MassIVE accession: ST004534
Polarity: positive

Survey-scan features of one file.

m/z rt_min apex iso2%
1032.987 2.47 2.1e4 -
1021.500 2.47 2.0e4 -
1024.467 2.47 1.8e4 -
1025.818 2.47 1.6e4 -
1019.505 2.47 1.5e4 -
1020.985 2.47 1.3e4 -
1033.925 2.47 1.3e4 -
1001.318 2.47 1.3e4 -
1003.342 2.47 1.2e4 -
1008.146 2.47 1.1e4 -
1002.456 2.47 7.5e3 -
1025.577 2.48 3.4e4 -
1010.918 2.48 3.1e4 -
1025.888 2.48 2.7e4 -
1017.849 2.48 2.2e4 -
1006.491 2.48 2.2e4 -
1047.365 2.48 1.8e4 -
1011.659 2.48 1.7e4 -
1026.779 2.48 1.6e4 -
1028.479 2.48 1.6e4 -
1048.005 2.48 1.3e4 -
1009.537 2.48 1.2e4 -
1043.977 2.48 1.0e4 -
1010.369 2.49 3.0e4 -
1022.688 2.49 2.6e4 -
1020.817 2.49 2.1e4 -
1012.387 2.49 2.0e4 -
1028.561 2.49 1.8e4 -
1021.605 2.49 1.8e4 -
1004.570 2.49 1.6e4 -
1003.216 2.49 1.6e4 -
1018.568 2.50 3.6e4 -
1014.736 2.50 3.3e4 -
1044.687 2.50 2.7e4 -
1006.857 2.50 2.7e4 -
1006.545 2.50 2.5e4 -
1042.556 2.50 2.4e4 -
1023.872 2.50 2.2e4 -
1019.810 2.50 1.9e4 -
1046.570 2.50 1.8e4 -
1048.572 2.50 1.6e4 -
1002.517 2.50 1.4e4 -
1040.486 2.50 1.1e4 -
1000.535 2.51 3.0e4 -
1008.492 2.51 2.2e4 -
1022.469 2.51 2.2e4 -
1017.509 2.51 2.1e4 -
1044.987 2.51 1.7e4 -
1037.878 2.51 1.5e4 -
1028.846 2.51 1.5e4 -
1015.933 2.51 1.1e4 -
1050.588 2.55 7.1e3 -
1071.281 2.55 6.1e3 -
1075.895 2.56 1.4e4 -
1060.602 2.56 7.2e3 -
1073.289 2.58 1.8e4 -
1058.466 2.58 1.7e4 -
1078.331 2.58 1.3e4 -
1067.569 2.58 1.1e4 -
1054.920 2.58 1.0e4 -
1058.610 2.58 8.6e3 -
1070.569 2.59 1.9e4 -
1097.800 2.59 1.2e4 -
1098.022 2.59 8.1e3 -
1071.455 2.59 6.7e3 -
1077.581 2.60 1.8e4 -
1063.886 2.60 1.5e4 -
1089.761 2.60 7.1e3 -
1093.000 2.60 5.9e3 -
1083.807 2.61 2.8e4 -
1094.739 2.61 1.6e4 -
1060.452 2.61 1.5e4 -
1060.850 2.61 1.2e4 -
1051.545 2.61 1.2e4 -
1062.458 2.61 1.2e4 -
1081.866 2.61 1.1e4 -
1067.310 2.61 1.1e4 -
1098.729 2.61 8.3e3 -
1059.693 2.61 7.2e3 -
1069.586 2.62 1.6e4 -
1099.820 2.62 1.5e4 -
1083.346 2.62 1.5e4 -
1083.753 2.62 1.3e4 -
1091.695 2.63 1.7e4 -
1053.839 2.63 1.4e4 -
1072.517 2.63 9.1e3 -
1080.310 2.63 7.1e3 -
1061.534 2.63 6.5e3 -
1088.003 2.65 1.3e4 -
1073.383 2.65 9.9e3 -
1091.012 2.65 8.8e3 -
1076.894 2.65 7.2e3 -
1079.611 2.66 2.0e4 -
1098.834 2.66 1.4e4 -
1066.315 2.66 1.3e4 -
1052.473 2.66 1.2e4 -
1074.958 2.66 1.2e4 -
1098.516 2.66 9.7e3 -
1078.052 2.66 7.4e3 -
1096.870 2.67 2.0e4 -
1060.009 2.67 8.6e3 -
1050.947 2.67 8.0e3 -
1091.924 2.68 2.5e4 -
1094.862 2.68 1.9e4 -
1101.048 2.72 1.9e4 -
1127.575 2.72 1.7e4 -
1107.867 2.73 3.3e4 -
1120.759 2.73 2.7e4 -
1113.530 2.74 2.6e4 -
1125.052 2.74 2.0e4 -
1104.934 2.74 1.9e4 -
1119.745 2.74 1.6e4 -
1142.662 2.74 1.4e4 -
1135.534 2.74 1.3e4 -
1144.993 2.74 1.2e4 -
1121.026 2.74 9.2e3 -
1100.838 2.75 3.0e4 -
1135.787 2.75 2.9e4 -
1104.533 2.75 2.8e4 -
1143.283 2.75 2.8e4 -
1117.734 2.75 2.3e4 -
1149.779 2.75 2.3e4 -
1115.292 2.75 2.1e4 -
1129.697 2.75 9.3e3 -
1116.034 2.77 3.2e4 -
1132.537 2.77 1.7e4 -
1122.777 2.78 2.6e4 -
1104.069 2.78 1.4e4 -
1145.560 2.78 7.4e3 -
1110.309 2.79 2.9e4 -
1107.593 2.79 2.2e4 -
1146.990 2.79 1.8e4 -
1103.280 2.79 1.8e4 -
1122.998 2.79 1.4e4 -
1120.957 2.79 1.4e4 -
1109.333 2.80 3.4e4 -
1148.929 2.80 3.4e4 -
1105.871 2.80 3.2e4 -
1117.863 2.80 3.0e4 -
1105.348 2.80 3.0e4 -
1142.774 2.80 2.6e4 -
1145.887 2.80 2.5e4 -
1128.649 2.80 1.9e4 -
1140.973 2.80 1.9e4 -
1109.654 2.80 1.7e4 -
1135.989 2.80 1.5e4 -
1130.019 2.80 1.4e4 -
1102.528 2.80 1.2e4 -
1141.676 2.80 1.1e4 -
1137.008 2.81 3.3e4 -
1101.917 2.81 3.0e4 -
1128.015 2.81 2.6e4 -
1121.771 2.81 2.3e4 -
1100.977 2.81 1.9e4 -
1102.991 2.81 1.5e4 -
1117.640 2.83 2.1e4 -
1106.675 2.83 1.9e4 -
1110.364 2.83 1.8e4 -
1116.939 2.84 3.5e4 -
1113.352 2.84 3.3e4 -
1136.610 2.84 3.1e4 -
1146.771 2.84 3.0e4 -
1147.083 2.84 2.1e4 -
1116.522 2.84 1.6e4 -
1105.674 2.84 1.5e4 -
1114.958 2.84 1.3e4 -
1115.532 2.84 1.1e4 -
1106.012 2.84 9.3e3 -
1106.946 2.85 2.1e4 -
1136.535 2.85 1.2e4 -
1105.079 2.85 1.2e4 -
1152.000 2.89 2.2e4 -
1173.947 2.90 1.5e4 -
1172.578 2.92 1.6e4 -
1188.450 2.93 3.3e4 -
1180.056 2.94 2.5e4 -
1197.035 2.94 2.0e4 -
1194.557 2.94 2.0e4 -
1181.973 2.99 2.5e4 -
